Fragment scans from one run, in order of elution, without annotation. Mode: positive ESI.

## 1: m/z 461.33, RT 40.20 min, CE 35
193.06 (100), 207.07 (77), 191.04 (19), 209.06 (19), 224.92 (12), 211.01 (4), 177.02 (3), 443.36 (3), 233.91 (2), 226.88 (2)

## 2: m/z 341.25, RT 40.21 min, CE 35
325.15 (100), 307.28 (4), 247.33 (1), 123.14 (1)

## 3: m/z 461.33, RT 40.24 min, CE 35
193.00 (100), 207.09 (87), 209.00 (20), 191.12 (18), 224.96 (14), 211.00 (5), 177.03 (4), 443.11 (3), 226.90 (2), 234.09 (2)

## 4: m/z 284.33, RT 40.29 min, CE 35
268.09 (100), 284.47 (75), 266.25 (31), 269.14 (27), 253.14 (16), 252.01 (12), 275.62 (12), 243.11 (11), 212.00 (8), 85.24 (7)

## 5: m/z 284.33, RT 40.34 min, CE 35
268.11 (100), 284.42 (71), 266.15 (51), 269.09 (31), 267.21 (21), 253.15 (19), 239.20 (11), 247.18 (11), 274.88 (10), 240.12 (10)

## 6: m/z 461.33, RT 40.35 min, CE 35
193.08 (100), 207.09 (68), 209.14 (16), 191.01 (16), 225.11 (11), 443.42 (3), 210.94 (3), 177.15 (2), 416.25 (2), 195.05 (2)

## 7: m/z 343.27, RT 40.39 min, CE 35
325.18 (100), 307.33 (3), 247.36 (1), 109.09 (1)

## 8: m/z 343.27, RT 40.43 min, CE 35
325.25 (100), 324.33 (9), 307.19 (4), 247.31 (1)

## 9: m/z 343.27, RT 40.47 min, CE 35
325.19 (100), 307.27 (2)

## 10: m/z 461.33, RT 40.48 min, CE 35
193.05 (100), 207.10 (84), 191.06 (19), 209.09 (17), 224.96 (9), 211.08 (6), 234.05 (3), 177.07 (2), 195.12 (2), 416.15 (2)

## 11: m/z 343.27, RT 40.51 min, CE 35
325.19 (100), 307.39 (2)

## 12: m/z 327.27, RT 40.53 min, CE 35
309.18 (100), 249.30 (8), 213.16 (6), 227.11 (5), 129.10 (4), 281.17 (4), 143.13 (4), 326.92 (3), 111.10 (2), 291.27 (2)

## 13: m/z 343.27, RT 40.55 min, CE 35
325.29 (100), 324.46 (32), 326.18 (9), 307.38 (3), 109.18 (2), 247.38 (1), 248.39 (1)

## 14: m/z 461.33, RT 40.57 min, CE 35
193.05 (100), 207.07 (80), 416.16 (45), 209.07 (20), 191.14 (19), 415.07 (18), 225.04 (11), 211.15 (6), 194.99 (3), 296.14 (3)

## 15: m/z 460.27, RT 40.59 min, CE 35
415.04 (100), 193.06 (32), 207.13 (26), 416.20 (23), 295.04 (6), 190.98 (6), 209.01 (6), 397.13 (4), 281.07 (4), 224.94 (4)

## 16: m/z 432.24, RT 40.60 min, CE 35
415.00 (100), 414.18 (5), 294.95 (1), 397.12 (1)

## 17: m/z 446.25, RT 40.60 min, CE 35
415.08 (100), 295.12 (6), 397.30 (4), 281.07 (3), 277.23 (2), 430.05 (1)

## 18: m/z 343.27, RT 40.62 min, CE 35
325.20 (100), 307.27 (4), 247.25 (1), 123.24 (1)

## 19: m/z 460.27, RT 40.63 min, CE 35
415.12 (100), 416.17 (21), 193.07 (17), 207.10 (15), 414.48 (9), 295.06 (8), 397.10 (6), 281.15 (4), 209.12 (4), 191.10 (3)

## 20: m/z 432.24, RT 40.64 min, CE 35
415.17 (100), 414.55 (35), 397.25 (1), 295.07 (1)

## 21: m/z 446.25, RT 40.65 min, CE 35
415.07 (100), 295.13 (7), 397.15 (5), 281.09 (4), 277.24 (1)

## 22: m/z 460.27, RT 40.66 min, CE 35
415.11 (100), 416.14 (36), 193.07 (34), 207.08 (29), 295.03 (8), 209.08 (7), 191.07 (6), 397.13 (5), 281.01 (4), 225.05 (4)

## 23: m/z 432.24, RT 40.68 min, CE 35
414.99 (100), 397.23 (1)

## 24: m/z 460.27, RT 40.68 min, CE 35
415.06 (100), 295.11 (7), 397.26 (6), 281.06 (5), 277.06 (3), 279.16 (1), 135.14 (1)

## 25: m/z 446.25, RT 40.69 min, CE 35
415.06 (100), 295.16 (7), 397.23 (5), 281.16 (4), 277.20 (2)

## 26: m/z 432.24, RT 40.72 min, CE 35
414.95 (100), 397.21 (1)

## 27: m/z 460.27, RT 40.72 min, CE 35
415.06 (100), 295.12 (8), 397.17 (6), 281.16 (4), 277.02 (2), 279.16 (1), 135.18 (1)

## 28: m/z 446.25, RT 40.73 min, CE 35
415.05 (100), 295.17 (7), 397.17 (5), 281.05 (4), 277.14 (1)

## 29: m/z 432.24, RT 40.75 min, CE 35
415.10 (100), 414.41 (22), 397.13 (2), 295.18 (1)

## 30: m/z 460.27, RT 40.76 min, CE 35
415.03 (100), 295.14 (8), 397.21 (5), 281.13 (5), 277.16 (2), 279.22 (1), 135.12 (1)

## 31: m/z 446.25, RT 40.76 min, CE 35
415.07 (100), 414.41 (10), 295.14 (7), 397.24 (7), 281.18 (3), 277.01 (2)

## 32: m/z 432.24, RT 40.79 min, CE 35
414.95 (100), 397.13 (1)

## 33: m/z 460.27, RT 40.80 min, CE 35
415.09 (100), 295.10 (8), 397.19 (6), 281.01 (6), 277.13 (2), 279.25 (1), 135.19 (1)

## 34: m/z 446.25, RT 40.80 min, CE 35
415.05 (100), 295.05 (6), 397.18 (5), 281.11 (4), 277.12 (1)

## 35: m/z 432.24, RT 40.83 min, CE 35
415.10 (100), 414.48 (41), 397.27 (1), 295.10 (1)

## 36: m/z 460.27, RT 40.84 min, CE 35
415.06 (100), 295.11 (8), 397.13 (6), 280.97 (5), 277.24 (2), 135.09 (2), 279.22 (1)

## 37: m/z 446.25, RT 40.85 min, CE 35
415.07 (100), 295.09 (6), 397.22 (6), 281.13 (3), 277.16 (1), 430.15 (1), 279.12 (1)

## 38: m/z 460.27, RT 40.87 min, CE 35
415.09 (100), 193.08 (22), 207.07 (18), 416.11 (14), 295.06 (8), 397.21 (6), 281.05 (4), 209.00 (4), 191.12 (4), 277.12 (2)

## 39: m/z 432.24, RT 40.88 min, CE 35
415.04 (100), 414.43 (13), 413.34 (1)

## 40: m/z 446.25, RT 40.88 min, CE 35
415.02 (100), 295.10 (7), 397.14 (5), 281.16 (3), 277.08 (1)

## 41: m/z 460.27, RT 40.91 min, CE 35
415.07 (100), 193.06 (60), 207.06 (50), 416.18 (20), 209.02 (13), 191.07 (10), 295.13 (8), 224.93 (8), 397.09 (6), 281.05 (4)

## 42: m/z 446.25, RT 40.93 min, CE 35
415.08 (100), 295.06 (9), 397.10 (5), 281.08 (4), 430.01 (3), 428.42 (3), 276.97 (1), 279.20 (1)

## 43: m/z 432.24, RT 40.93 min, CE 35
415.01 (100), 414.35 (12), 387.17 (3), 413.33 (3), 391.10 (3), 385.45 (2), 397.25 (2), 415.71 (1), 400.97 (1), 368.80 (1)

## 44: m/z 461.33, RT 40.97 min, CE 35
193.03 (100), 207.06 (77), 209.02 (20), 191.12 (17), 416.15 (12), 224.90 (10), 210.89 (4), 177.12 (4), 414.97 (3), 233.95 (2)

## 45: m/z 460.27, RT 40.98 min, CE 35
415.06 (100), 295.00 (7), 397.08 (6), 281.01 (4), 277.09 (4), 442.29 (3), 151.16 (1), 411.35 (1), 429.06 (1), 135.10 (1)

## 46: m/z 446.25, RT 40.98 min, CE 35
415.14 (100), 414.50 (15), 429.85 (13), 397.17 (8), 295.17 (6), 281.07 (5), 428.32 (5), 277.13 (3), 427.29 (2), 193.17 (2)

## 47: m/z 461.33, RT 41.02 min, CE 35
193.13 (100), 207.05 (82), 191.08 (18), 209.02 (17), 224.96 (11), 416.32 (6), 415.39 (5), 210.99 (5), 177.12 (4), 443.30 (2)

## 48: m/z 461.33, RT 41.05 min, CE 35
193.06 (100), 207.04 (77), 209.10 (20), 191.11 (19), 225.01 (11), 416.22 (6), 210.97 (5), 443.10 (4), 177.06 (4), 226.85 (2)

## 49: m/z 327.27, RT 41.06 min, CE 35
309.13 (100), 249.26 (7), 213.21 (7), 227.17 (5), 143.20 (3), 281.18 (3), 291.43 (3), 129.19 (3), 97.19 (2), 199.14 (2)

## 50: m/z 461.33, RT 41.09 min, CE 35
193.07 (100), 207.04 (83), 194.04 (18), 209.07 (17), 208.19 (16), 191.00 (16), 224.91 (9), 415.13 (8), 210.99 (5), 443.27 (4)

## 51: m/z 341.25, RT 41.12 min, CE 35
325.11 (100), 307.26 (5), 247.27 (2), 175.13 (2), 123.15 (2), 301.48 (2), 333.72 (2), 173.28 (1), 323.62 (1), 109.17 (1)

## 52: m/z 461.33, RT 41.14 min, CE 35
193.08 (100), 207.12 (78), 209.05 (20), 194.05 (18), 191.04 (17), 224.90 (12), 415.15 (10), 208.08 (9), 443.37 (4), 210.21 (4)

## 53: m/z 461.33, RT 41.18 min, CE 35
193.06 (100), 207.06 (79), 209.04 (21), 191.07 (19), 194.06 (18), 208.06 (17), 225.05 (8), 192.38 (7), 415.08 (6), 443.28 (6)

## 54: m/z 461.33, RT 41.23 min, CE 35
193.08 (100), 207.07 (80), 191.06 (20), 209.06 (18), 194.16 (15), 208.10 (13), 224.93 (12), 443.19 (7), 415.09 (7), 420.03 (4)

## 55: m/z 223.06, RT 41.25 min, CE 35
207.06 (100), 209.10 (8), 205.28 (2)

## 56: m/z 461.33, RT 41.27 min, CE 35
193.03 (100), 207.06 (78), 191.06 (21), 209.05 (20), 194.11 (17), 208.07 (14), 224.96 (11), 443.28 (5), 211.00 (4), 176.98 (3)

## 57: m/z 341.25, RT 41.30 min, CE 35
325.31 (100), 324.43 (21), 307.27 (8), 123.20 (3), 301.24 (3), 249.33 (3), 247.31 (3), 111.18 (2), 109.19 (2), 121.23 (2)

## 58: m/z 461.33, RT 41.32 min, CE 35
193.01 (100), 207.05 (75), 191.04 (18), 209.06 (17), 194.04 (16), 208.03 (13), 224.99 (10), 443.20 (6), 210.98 (5), 210.08 (3)

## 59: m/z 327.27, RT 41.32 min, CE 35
309.15 (100), 249.25 (6), 227.17 (6), 213.11 (5), 129.15 (5), 155.20 (4), 281.07 (3), 291.31 (3), 111.23 (2), 248.58 (2)

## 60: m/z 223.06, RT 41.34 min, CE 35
207.06 (100), 209.15 (7), 205.32 (1)

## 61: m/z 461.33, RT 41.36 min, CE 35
193.09 (100), 207.11 (76), 209.09 (19), 191.05 (19), 194.07 (15), 208.10 (12), 224.90 (11), 443.17 (7), 211.01 (4), 192.13 (4)

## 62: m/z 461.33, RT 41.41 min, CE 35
193.06 (100), 207.04 (80), 191.06 (19), 209.06 (17), 208.19 (17), 194.10 (16), 224.88 (12), 443.22 (6), 211.11 (5), 210.01 (4)

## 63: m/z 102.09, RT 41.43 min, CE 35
81.68 (100), 60.16 (70), 90.41 (31), 74.24 (8), 102.14 (3), 85.15 (1)

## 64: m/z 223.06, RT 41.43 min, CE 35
207.05 (100), 209.13 (8), 193.04 (1)

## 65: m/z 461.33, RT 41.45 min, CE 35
193.02 (100), 207.05 (75), 209.15 (18), 194.14 (16), 191.08 (14), 208.08 (14), 224.91 (12), 211.05 (5), 442.58 (5), 415.11 (4)

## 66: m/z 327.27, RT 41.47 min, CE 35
309.18 (100), 186.24 (16), 249.15 (11), 213.22 (7), 227.05 (5), 281.16 (4), 291.06 (4), 129.26 (3), 187.34 (3), 327.16 (3)

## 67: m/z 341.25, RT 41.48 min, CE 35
325.31 (100), 324.49 (20), 307.25 (7), 122.99 (3), 301.28 (2), 247.26 (2), 248.44 (2), 333.63 (1), 165.30 (1), 159.10 (1)

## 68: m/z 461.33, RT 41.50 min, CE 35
193.04 (100), 207.04 (77), 194.07 (16), 191.07 (15), 209.07 (15), 208.09 (13), 224.96 (10), 210.99 (4), 210.08 (3), 176.99 (3)

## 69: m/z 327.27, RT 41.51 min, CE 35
309.17 (100), 186.28 (37), 249.15 (10), 213.16 (7), 227.06 (5), 129.09 (5), 187.30 (4), 143.16 (4), 291.33 (4), 169.19 (3)

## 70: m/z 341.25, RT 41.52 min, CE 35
325.29 (100), 324.39 (17), 307.34 (7), 301.33 (3), 247.32 (2), 123.21 (2), 249.23 (2), 109.22 (2), 323.67 (2), 110.98 (1)

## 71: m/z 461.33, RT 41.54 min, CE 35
193.03 (100), 207.07 (75), 209.06 (17), 194.08 (16), 191.03 (15), 208.03 (12), 224.91 (11), 442.44 (4), 415.20 (4), 211.09 (4)

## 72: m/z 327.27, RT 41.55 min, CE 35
309.19 (100), 186.27 (36), 249.34 (9), 213.13 (6), 227.10 (5), 291.27 (5), 129.08 (4), 187.22 (4), 327.40 (3), 281.15 (3)

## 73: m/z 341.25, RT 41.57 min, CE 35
325.12 (100), 307.29 (9), 247.25 (2), 123.29 (2), 109.17 (2), 301.21 (2), 333.55 (2), 175.17 (1), 135.16 (1), 159.18 (1)

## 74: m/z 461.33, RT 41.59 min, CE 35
193.03 (100), 207.06 (82), 209.05 (19), 191.02 (16), 194.15 (14), 208.07 (13), 224.90 (10), 443.30 (5), 414.98 (4), 211.08 (3)

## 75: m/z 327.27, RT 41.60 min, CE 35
309.29 (100), 186.27 (25), 308.66 (12), 249.29 (9), 227.17 (7), 213.11 (7), 187.22 (4), 129.18 (4), 291.38 (4), 281.19 (3)

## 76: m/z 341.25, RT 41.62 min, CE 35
325.10 (100), 307.36 (6), 123.30 (3), 247.21 (2), 109.26 (2), 333.92 (2), 301.12 (2), 249.08 (2), 135.28 (1), 218.10 (1)

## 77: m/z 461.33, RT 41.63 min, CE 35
193.03 (100), 207.06 (77), 209.03 (17), 194.04 (15), 190.99 (15), 208.11 (13), 224.99 (10), 443.19 (5), 210.99 (4), 210.02 (4)

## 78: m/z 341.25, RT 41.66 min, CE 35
325.29 (100), 324.57 (25), 307.26 (7), 123.26 (4), 301.26 (3), 109.14 (3), 175.29 (2), 247.37 (2), 297.14 (2), 334.15 (2)

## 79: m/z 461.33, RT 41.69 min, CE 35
193.05 (100), 207.06 (73), 209.00 (19), 191.14 (15), 225.02 (11), 211.03 (4), 177.03 (4), 234.10 (2), 443.28 (1), 195.11 (1)

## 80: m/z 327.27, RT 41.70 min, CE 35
309.24 (100), 186.28 (10), 249.23 (9), 213.15 (6), 227.12 (6), 129.10 (4), 291.28 (4), 143.15 (3), 281.18 (3), 155.21 (2)

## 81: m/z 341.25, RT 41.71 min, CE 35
325.26 (100), 324.43 (24), 307.23 (11), 301.24 (4), 247.38 (3), 137.22 (3), 123.26 (3), 109.10 (3), 282.46 (3), 159.23 (2)

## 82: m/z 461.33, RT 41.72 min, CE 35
193.01 (100), 207.04 (70), 209.05 (18), 191.04 (16), 194.11 (16), 208.12 (15), 224.99 (12), 210.99 (5), 442.68 (4), 210.05 (3)

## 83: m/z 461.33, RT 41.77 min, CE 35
193.04 (100), 207.05 (75), 209.04 (18), 191.03 (16), 194.11 (16), 208.11 (14), 224.99 (10), 443.25 (4), 211.09 (3), 177.03 (3)

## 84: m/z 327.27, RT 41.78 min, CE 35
309.20 (100), 249.29 (9), 213.13 (6), 227.21 (5), 186.27 (4), 129.10 (4), 326.88 (3), 291.27 (3), 143.16 (3), 281.10 (3)

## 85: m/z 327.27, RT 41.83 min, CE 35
309.20 (100), 249.15 (10), 213.19 (8), 227.11 (6), 291.23 (4), 143.17 (4), 186.26 (3), 129.16 (3), 327.13 (3), 281.03 (3)

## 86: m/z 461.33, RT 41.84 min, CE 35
193.06 (100), 207.05 (70), 209.01 (20), 191.10 (17), 224.97 (10), 211.01 (4), 177.00 (2), 247.99 (2), 443.31 (2), 195.08 (2)

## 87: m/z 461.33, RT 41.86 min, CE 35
193.02 (100), 207.06 (78), 209.05 (20), 191.05 (18), 194.07 (17), 208.08 (15), 224.94 (10), 211.02 (5), 176.97 (4), 210.00 (3)

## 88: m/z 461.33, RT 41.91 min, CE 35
193.01 (100), 207.03 (77), 191.15 (19), 209.03 (19), 225.00 (11), 211.11 (4), 177.02 (2), 195.05 (2), 234.02 (2), 444.87 (1)

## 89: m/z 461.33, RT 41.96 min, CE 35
193.04 (100), 207.07 (79), 209.08 (20), 191.00 (16), 224.92 (11), 210.89 (5), 176.99 (3), 195.16 (1), 234.10 (1), 445.18 (1)

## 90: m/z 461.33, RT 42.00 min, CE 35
193.03 (100), 207.11 (77), 191.02 (20), 194.05 (16), 209.04 (15), 208.15 (12), 224.97 (9), 211.07 (3), 443.19 (3), 177.04 (3)

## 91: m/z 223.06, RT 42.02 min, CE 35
207.10 (100), 209.03 (7)

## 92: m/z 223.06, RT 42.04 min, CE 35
207.07 (100), 208.04 (19), 209.01 (8), 183.07 (3), 210.03 (1), 205.08 (1)

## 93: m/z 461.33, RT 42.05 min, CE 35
193.05 (100), 207.07 (83), 209.08 (19), 191.10 (17), 225.00 (10), 211.03 (5), 177.12 (4), 195.07 (2), 248.03 (2), 443.38 (2)

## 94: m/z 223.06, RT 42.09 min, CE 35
207.10 (100), 208.15 (20), 209.05 (7), 183.13 (3), 210.11 (1)

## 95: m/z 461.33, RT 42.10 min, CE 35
193.02 (100), 207.03 (77), 209.07 (19), 191.12 (15), 224.99 (9), 210.90 (6), 177.13 (3), 234.11 (2), 226.87 (2), 443.40 (1)

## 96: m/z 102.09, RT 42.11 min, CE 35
81.58 (100), 60.13 (61), 90.43 (26), 74.04 (10), 102.02 (2)

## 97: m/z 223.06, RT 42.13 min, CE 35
207.04 (100), 208.09 (20), 209.03 (8), 182.95 (3), 210.05 (1)

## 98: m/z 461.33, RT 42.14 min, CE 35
193.06 (100), 207.05 (74), 209.08 (19), 191.12 (15), 225.01 (11), 211.09 (4), 194.93 (2), 443.36 (2), 177.11 (2), 234.00 (1)

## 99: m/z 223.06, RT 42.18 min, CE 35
207.10 (100), 208.15 (17), 209.04 (7), 182.92 (3), 210.04 (1)

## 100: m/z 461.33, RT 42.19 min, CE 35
193.05 (100), 207.06 (80), 209.05 (19), 191.01 (18), 224.98 (11), 210.96 (5), 177.00 (3), 195.00 (2), 233.96 (2), 227.03 (2)

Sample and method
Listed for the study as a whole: Physcomitrium patens, blank sample
MS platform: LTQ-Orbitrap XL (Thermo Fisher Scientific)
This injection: strain: Gransden; organism: Physcomitrium patens; treatment: control; tissue: gametophore
Study: Physcomitrella patens metabolite analysis using stable isotopes
